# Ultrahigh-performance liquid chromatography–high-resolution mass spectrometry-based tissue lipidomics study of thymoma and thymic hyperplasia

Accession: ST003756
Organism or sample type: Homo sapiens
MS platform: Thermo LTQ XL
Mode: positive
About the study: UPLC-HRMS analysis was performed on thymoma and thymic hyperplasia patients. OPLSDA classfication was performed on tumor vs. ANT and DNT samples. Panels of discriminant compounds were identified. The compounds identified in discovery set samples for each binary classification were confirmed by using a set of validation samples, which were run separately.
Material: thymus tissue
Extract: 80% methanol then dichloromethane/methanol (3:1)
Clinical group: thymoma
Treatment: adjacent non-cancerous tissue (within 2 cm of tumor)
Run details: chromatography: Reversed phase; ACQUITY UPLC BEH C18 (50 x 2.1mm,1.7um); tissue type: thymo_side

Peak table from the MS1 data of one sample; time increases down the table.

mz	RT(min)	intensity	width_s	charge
924.785	16.26	7.2e3	18	1
102.125	16.26	5.9e3	13	-
722.641	16.26	3.4e3	9	-
842.721	16.26	3.1e3	17	1
722.699	16.26	2.4e3	26	-
868.738	16.26	2.4e3	13	-
857.723	16.27	3.5e3	39	-
680.688	16.27	3.5e3	18	-
809.659	16.27	3.4e3	14	-
160.096	16.27	2.8e3	27	-
694.610	16.27	2.7e3	17	-
122.080	16.27	2.6e3	24	-
196.831	16.27	2.2e3	24	-
711.669	16.27	2.1e3	13	-
362.149	16.27	2.1e3	19	-
599.578	16.27	1.9e3	11	-
402.392	16.27	1.7e3	24	-
724.715	16.29	3.6e3	19	1
272.221	16.29	2.4e3	23	-
736.538	16.29	1.8e3	5	-
710.699	16.29	1.7e3	11	-
360.309	16.29	1.6e3	14	-
948.782	16.31	5.6e3	19	1
922.763	16.31	5.5e3	16	-
698.662	16.31	4.3e3	10	1
896.851	16.31	4.3e3	8	1
834.741	16.31	4.1e3	15	-
922.839	16.31	3.5e3	20	1
692.688	16.31	2.7e3	21	-
941.907	16.31	2.4e3	5	-
246.242	16.31	2.2e3	33	-
295.003	16.31	2.0e3	51	-
745.644	16.31	1.8e3	5	-
438.347	16.31	1.7e3	9	-
190.800	16.31	1.7e3	12	-
1142.263	16.31	1.6e3	6	-
866.777	16.33	7.0e3	43	-
724.678	16.33	6.0e3	17	1
748.715	16.33	4.6e3	10	-
797.728	16.33	2.4e3	9	-
597.598	16.33	2.0e3	18	-
315.402	16.33	1.7e3	14	-
976.814	16.34	4.1e3	10	1
965.913	16.34	2.5e3	14	-
716.616	16.34	2.3e3	17	-
118.141	16.34	2.2e3	31	-
906.807	16.36	3.1e3	37	1
787.619	16.36	3.1e3	12	1
745.628	16.36	3.0e3	13	-
279.093	16.36	2.3e3	7	-
261.065	16.36	2.2e3	33	-
129.065	16.36	2.1e3	7	-
710.516	16.36	2.1e3	23	-
241.481	16.36	1.9e3	9	-
921.827	16.38	6.4e3	20	-
894.809	16.38	6.3e3	40	-
813.633	16.38	4.5e3	12	-
823.742	16.38	4.1e3	7	-
923.768	16.38	3.5e3	17	-
618.186	16.38	2.7e3	14	-
949.858	16.38	2.3e3	33	-
700.595	16.38	1.8e3	7	-
198.635	16.38	1.7e3	12	-
694.705	16.40	2.7e3	15	-
768.689	16.41	5.8e3	12	-
1096.376	16.41	5.3e3	7	1
131.117	16.41	2.9e3	79	-
795.705	16.41	2.9e3	7	-
431.382	16.41	2.8e3	45	-
124.058	16.41	2.4e3	13	-
936.784	16.41	2.2e3	15	-
794.563	16.43	3.5e3	14	-
856.735	16.43	2.3e3	10	-
256.263	16.43	2.0e3	11	-
368.424	16.43	2.0e3	7	-
901.721	16.45	7.2e3	11	1
706.704	16.45	4.1e3	15	-
917.695	16.45	4.0e3	11	1
167.012	16.45	2.6e3	20	-
900.788	16.45	2.6e3	6	-
663.451	16.45	2.6e3	31	-
344.227	16.45	1.8e3	8	-
784.727	16.47	7.1e3	11	-
947.842	16.47	4.3e3	34	-
198.647	16.47	4.0e3	18	-
895.812	16.47	3.9e3	28	-
839.648	16.47	3.7e3	12	-
913.784	16.47	3.6e3	23	-
700.624	16.47	3.4e3	17	1
912.796	16.47	3.0e3	10	-
102.757	16.47	2.8e3	7	-
736.715	16.47	2.1e3	9	-
260.222	16.47	1.7e3	15	-
166.107	16.47	1.4e3	7	-
759.645	16.48	3.2e3	15	-
874.768	16.48	3.0e3	6	-
618.174	16.48	2.7e3	5	-
360.309	16.48	2.1e3	11	-
298.346	16.48	1.8e3	6	-
750.694	16.50	3.2e3	7	-
811.745	16.50	3.2e3	11	-
545.458	16.50	2.1e3	10	-
658.623	16.50	1.7e3	12	-
284.206	16.50	1.6e3	10	-
162.148	16.52	5.3e3	27	-
938.799	16.52	2.4e3	20	-
461.271	16.52	2.0e3	14	-
167.154	16.52	1.8e3	18	-
340.923	16.52	1.7e3	9	-
802.638	16.52	1.6e3	7	-
808.717	16.53	7.1e3	9	-
927.803	16.53	6.6e3	15	-
978.830	16.53	4.6e3	20	-
827.647	16.53	4.1e3	11	-
227.164	16.53	2.8e3	52	-
174.054	16.53	2.3e3	27	-
202.143	16.53	2.3e3	9	-
196.670	16.53	2.0e3	20	-
103.049	16.53	1.9e3	9	-
912.781	16.55	5.7e3	22	-
951.802	16.55	4.2e3	19	-
618.158	16.55	2.5e3	5	-
312.362	16.55	2.4e3	25	-
130.049	16.55	2.2e3	40	-
315.391	16.55	1.6e3	9	-
738.694	16.57	3.8e3	16	-
712.679	16.57	2.8e3	20	-
159.113	16.57	2.3e3	8	-
849.691	16.57	2.0e3	4	-
215.163	16.57	1.9e3	6	-
183.112	16.57	1.2e3	6	-
899.767	16.59	7.0e3	21	-
850.782	16.59	4.0e3	8	-
708.720	16.59	3.7e3	12	1
139.123	16.59	3.5e3	6	-
979.832	16.59	3.4e3	12	-
853.666	16.59	2.6e3	11	-
115.086	16.59	2.4e3	26	-
928.807	16.59	2.3e3	6	-
316.963	16.59	2.2e3	25	-
185.172	16.59	2.2e3	18	-
146.173	16.59	2.0e3	20	-
684.199	16.59	1.8e3	8	-
760.649	16.59	1.4e3	7	-
197.128	16.60	3.1e3	19	-
846.835	16.60	3.0e3	9	-
801.634	16.60	3.0e3	13	-
720.720	16.60	2.7e3	12	-
118.084	16.60	2.1e3	8	-
431.410	16.60	1.5e3	5	-
950.797	16.62	5.9e3	33	-
837.690	16.62	4.8e3	13	1
146.117	16.62	2.3e3	11	-
862.771	16.64	6.5e3	10	-
808.718	16.64	6.4e3	11	-
752.746	16.64	3.6e3	11	1
806.754	16.64	3.0e3	11	-
965.835	16.64	2.9e3	11	-
1170.398	16.64	2.8e3	6	1
279.093	16.64	2.4e3	4	-
764.711	16.64	2.2e3	10	1
954.823	16.64	2.2e3	7	-
206.089	16.64	2.2e3	29	-
129.065	16.64	2.1e3	11	-
284.331	16.64	1.9e3	35	-
923.789	16.64	1.9e3	6	-
750.732	16.64	1.9e3	15	-
773.659	16.66	6.6e3	8	1
1172.397	16.66	4.2e3	6	-
825.757	16.66	3.4e3	12	-
776.746	16.66	2.9e3	13	-
426.997	16.66	2.4e3	6	-
138.091	16.66	2.3e3	34	-
286.237	16.66	1.8e3	11	-
884.768	16.67	4.2e3	10	1
752.710	16.67	3.8e3	22	-
726.694	16.67	3.3e3	35	-
618.136	16.67	3.2e3	11	-
778.725	16.67	2.6e3	31	-
227.164	16.67	2.5e3	22	-
273.016	16.67	2.5e3	17	-
789.635	16.67	2.5e3	10	-
315.376	16.67	1.8e3	7	-
625.630	16.67	1.7e3	8	-
908.821	16.67	1.7e3	10	-
305.078	16.69	2.8e3	61	-
368.424	16.69	2.1e3	7	-
241.462	16.69	1.9e3	11	-
406.327	16.69	1.8e3	44	-
121.117	16.71	2.0e3	14	-
204.123	16.71	2.0e3	9	-
157.133	16.71	1.9e3	8	-
170.117	16.71	1.8e3	6	-
198.649	16.72	5.3e3	20	-
893.695	16.72	4.4e3	13	-
815.650	16.72	4.2e3	14	1
919.712	16.72	4.1e3	6	1
849.751	16.72	3.2e3	13	-
267.065	16.72	2.9e3	58	-
777.751	16.72	2.4e3	7	-
